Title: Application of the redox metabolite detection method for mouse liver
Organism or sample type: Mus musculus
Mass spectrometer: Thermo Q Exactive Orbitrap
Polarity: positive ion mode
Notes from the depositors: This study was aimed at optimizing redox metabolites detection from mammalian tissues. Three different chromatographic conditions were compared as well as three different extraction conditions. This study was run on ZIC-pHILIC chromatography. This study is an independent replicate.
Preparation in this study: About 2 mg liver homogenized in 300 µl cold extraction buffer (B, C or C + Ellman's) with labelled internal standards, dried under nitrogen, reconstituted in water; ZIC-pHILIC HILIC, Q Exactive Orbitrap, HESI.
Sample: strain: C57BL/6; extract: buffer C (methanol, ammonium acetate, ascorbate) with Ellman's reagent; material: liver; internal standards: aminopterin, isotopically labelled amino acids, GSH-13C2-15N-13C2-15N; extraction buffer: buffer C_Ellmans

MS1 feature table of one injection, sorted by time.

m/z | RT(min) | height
111.493 | 3.49 | 3.3e4
139.050 | 3.52 | 1.6e5
836.914 | 3.52 | 1.2e5
229.154 | 3.52 | 4.7e4
792.705 | 3.52 | 4.0e4
790.620 | 3.52 | 2.5e4
121.040 | 3.54 | 1.7e5
233.149 | 3.54 | 4.9e4
156.040 | 3.57 | 8.1e4
425.287 | 3.57 | 6.2e4
496.420 | 3.57 | 3.5e4
412.936 | 3.57 | 3.1e4
242.284 | 3.57 | 2.8e4
231.072 | 3.59 | 1.4e5
188.067 | 3.59 | 1.1e5
140.082 | 3.59 | 3.5e4
139.087 | 3.59 | 3.5e4
333.299 | 3.59 | 3.1e4
475.952 | 3.61 | 5.6e4
556.441 | 3.61 | 4.6e4
354.285 | 3.61 | 4.4e4
220.178 | 3.61 | 3.1e4
208.191 | 3.64 | 4.8e4
149.013 | 3.64 | 3.4e4
253.180 | 3.64 | 3.0e4
143.107 | 3.64 | 3.0e4
253.118 | 3.64 | 2.9e4
448.349 | 3.66 | 3.7e4
516.979 | 3.66 | 3.3e4
413.137 | 3.69 | 7.4e4
174.076 | 3.69 | 3.0e4
797.741 | 3.69 | 2.7e4
167.081 | 3.71 | 1.5e5
830.902 | 3.71 | 5.4e4
404.236 | 3.71 | 4.9e4
171.186 | 3.71 | 4.8e4
232.169 | 3.71 | 3.7e4
361.222 | 3.71 | 3.0e4
117.139 | 3.71 | 2.9e4
270.315 | 3.71 | 2.9e4
